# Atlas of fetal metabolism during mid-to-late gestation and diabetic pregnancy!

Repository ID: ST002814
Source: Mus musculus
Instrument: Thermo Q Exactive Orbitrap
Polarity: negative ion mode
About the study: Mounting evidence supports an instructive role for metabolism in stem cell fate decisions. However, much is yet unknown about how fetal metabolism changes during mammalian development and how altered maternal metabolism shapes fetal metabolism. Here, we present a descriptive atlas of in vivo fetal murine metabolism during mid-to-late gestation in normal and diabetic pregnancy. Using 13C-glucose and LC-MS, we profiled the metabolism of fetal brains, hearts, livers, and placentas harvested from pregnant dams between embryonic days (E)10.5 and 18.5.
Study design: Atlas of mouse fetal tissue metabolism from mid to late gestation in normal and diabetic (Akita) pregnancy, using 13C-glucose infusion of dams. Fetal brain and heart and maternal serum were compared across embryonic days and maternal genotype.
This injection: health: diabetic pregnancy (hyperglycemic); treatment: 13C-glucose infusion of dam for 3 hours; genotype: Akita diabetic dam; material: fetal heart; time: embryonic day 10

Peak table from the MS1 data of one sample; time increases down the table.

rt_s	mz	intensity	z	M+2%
757	253.077	2.6e4	-	-
757	295.034	2.2e4	-	-
757	173.096	1.8e4	-	-
757	377.038	1.7e4	-	-
757	337.899	1.6e4	-	-
757	216.965	1.4e4	-	-
757	263.948	1.3e4	-	-
757	293.051	1.2e4	-	-
757	251.095	1.1e4	-	-
757	319.049	1.1e4	-	-
760	182.897	8.4e4	-	-
760	184.952	2.7e4	-	-
760	184.893	2.6e4	-	-
760	424.913	1.2e4	-	-
760	94.955	1.2e4	-	-
764	220.936	1.2e5	-	-
764	138.987	6.1e4	-	-
764	163.987	3.7e4	-	-
764	379.909	1.8e4	-	-
764	316.912	1.8e4	-	-
764	137.990	1.6e4	-	-
764	253.010	1.1e4	-	-
767	160.969	3.2e4	-	-
767	199.953	2.9e4	-	-
767	239.020	1.7e4	-	-
770	304.918	1.1e4	-	-
774	187.120	1.9e5	1	-
774	94.992	1.5e5	-	-
774	275.936	3.5e4	-	-
774	184.990	3.1e4	-	-
774	259.921	2.5e4	-	-
774	184.970	1.8e4	-	-
774	188.994	1.7e4	-	-
774	301.932	1.7e4	-	-
774	256.945	1.5e4	-	-
774	402.888	1.4e4	-	-
774	322.885	1.1e4	-	-
777	183.028	7.2e4	-	-
777	209.102	2.8e4	-	-
777	264.944	2.5e4	-	-
777	278.928	1.7e4	-	-
777	260.918	1.6e4	-	-
777	94.969	1.5e4	-	-
777	324.910	1.5e4	-	-
781	197.958	6.4e4	-	-
781	277.932	2.4e4	-	-
781	182.009	1.5e4	-	-
781	221.936	1.4e4	-	-
784	298.914	1.2e5	-	-
784	320.896	5.2e4	-	-
784	219.940	3.5e4	-	-
784	225.004	3.3e4	-	-
784	335.902	1.7e4	-	-
788	196.976	1.8e5	-	-
788	297.917	3.5e4	-	-
788	260.929	3.1e4	-	-
788	178.903	1.3e4	-	-
788	259.933	1.2e4	-	-
788	321.896	1.1e4	-	-
791	112.936	4.0e4	-	-
791	317.874	2.4e4	-	-
791	171.970	1.7e4	-	-
791	300.911	1.4e4	-	-
791	354.871	1.1e4	-	-
795	336.899	5.6e4	-	-
795	184.952	2.6e4	-	-
795	358.881	2.3e4	-	-
795	209.009	2.2e4	-	-
795	208.976	1.6e4	-	-
795	168.948	1.5e4	-	-
799	257.925	3.9e4	-	-
799	182.999	2.7e4	-	-
799	184.930	1.2e4	-	-
799	470.009	1.1e4	-	-
806	132.983	2.1e4	-	-
806	319.900	1.7e4	-	-
809	280.904	3.1e4	-	-
809	398.873	1.7e4	-	-
809	131.070	1.3e4	-	-
813	143.012	1.3e4	-	-
813	276.944	1.3e4	-	-
817	299.914	2.5e4	-	-
817	338.895	1.7e4	-	-
817	240.023	1.2e4	-	-
820	158.975	2.5e4	-	-
820	400.862	2.0e4	-	-
820	214.939	1.3e4	-	-
820	94.955	1.1e4	-	-
824	225.004	7.2e4	-	-
824	182.900	3.9e4	-	-
824	184.895	1.3e4	-	-
827	183.031	4.1e4	-	-
827	241.994	2.8e4	-	-
827	215.047	1.6e4	-	-
827	290.017	1.4e4	-	-
827	94.969	1.3e4	-	-
827	182.984	1.2e4	-	-
827	284.049	1.1e4	-	-
831	154.946	5.2e4	-	-
831	182.997	3.8e4	-	-
831	339.200	1.2e4	-	-
835	182.988	8.6e4	-	-
835	280.861	1.6e4	-	-
835	218.972	1.6e4	-	-
835	169.086	1.3e4	-	-
835	242.914	1.3e4	-	-
835	240.896	1.2e4	-	-
835	471.962	1.2e4	-	-
838	260.874	1.6e5	-	-
838	118.941	6.7e4	-	-
838	282.856	5.2e4	-	-
838	252.999	3.9e4	-	-
838	268.072	2.6e4	-	-
838	358.851	2.4e4	-	-
838	276.848	1.9e4	-	-
838	322.848	1.8e4	-	-
838	300.854	1.7e4	-	-
838	378.844	1.6e4	-	-
838	380.833	1.6e4	-	-
838	278.872	1.5e4	-	-
838	138.931	1.1e4	-	-
842	182.930	6.9e4	-	-
842	358.838	3.7e4	-	-
842	182.999	3.5e4	-	-
842	184.937	1.8e4	-	-
842	182.943	1.6e4	-	-
842	184.926	1.3e4	-	-
842	198.967	1.2e4	-	-
845	94.992	2.5e5	-	-
845	183.029	7.7e4	-	-
845	185.027	2.5e4	-	-
845	171.121	1.2e4	-	-
845	226.108	1.1e4	-	-
849	158.925	1.4e5	-	-
849	340.840	1.4e5	-	-
849	406.903	6.7e4	1	-
849	362.822	4.2e4	-	-
849	180.989	2.6e4	-	-
849	380.820	1.7e4	-	-
849	186.904	1.5e4	-	-
849	384.804	1.5e4	-	-
849	320.863	1.5e4	-	-
849	360.827	1.3e4	-	-
849	438.817	1.2e4	-	-
849	156.948	1.2e4	-	-
849	356.805	1.1e4	-	-
849	438.804	1.1e4	-	-
852	78.958	5.2e4	-	-
852	184.934	3.3e4	-	-
852	178.915	2.6e4	-	-
852	214.934	1.7e4	-	-
852	261.150	1.4e4	-	-
856	190.918	1.9e4	-	-
856	172.976	1.7e4	-	-
856	76.990	1.4e4	-	-
856	208.935	1.3e4	-	-
856	212.950	1.2e4	-	-
860	134.960	4.9e4	-	-
860	114.951	2.6e4	-	-
860	251.947	2.1e4	-	-
860	226.995	1.7e4	-	-
860	330.914	1.7e4	-	-
860	94.970	1.7e4	-	-
860	156.939	1.5e4	-	-
860	430.873	1.4e4	-	-
860	183.003	1.3e4	-	-
860	264.161	1.1e4	-	-
863	165.943	2.1e4	-	-
863	330.922	1.4e4	-	-
863	174.941	1.3e4	-	-
863	436.871	1.1e4	-	-
866	250.037	6.8e4	-	-
866	242.978	2.3e4	-	-
866	188.954	2.0e4	-	-
866	388.854	1.3e4	-	-
866	185.118	1.2e4	-	-
870	174.954	3.4e4	-	-
870	142.962	2.2e4	-	-
870	152.970	1.2e4	-	-
870	198.949	1.1e4	-	-
873	90.970	2.2e5	-	-
873	74.993	6.7e4	-	-
873	154.947	6.4e4	-	-
873	232.925	4.8e4	-	-
873	372.877	1.5e4	-	-
873	234.926	1.4e4	-	-
873	184.937	1.4e4	-	-
877	206.046	8.1e4	-	-
877	148.961	3.0e4	-	-
877	392.864	2.9e4	-	-
877	194.940	2.9e4	-	-
877	182.981	2.6e4	-	-
877	172.917	2.3e4	-	-
877	141.966	2.0e4	-	-
877	305.995	1.6e4	-	-
877	156.954	1.3e4	-	-
877	95.004	1.3e4	-	-
877	498.829	1.1e4	-	-
881	250.948	1.9e5	-	-
881	172.970	1.8e5	-	-
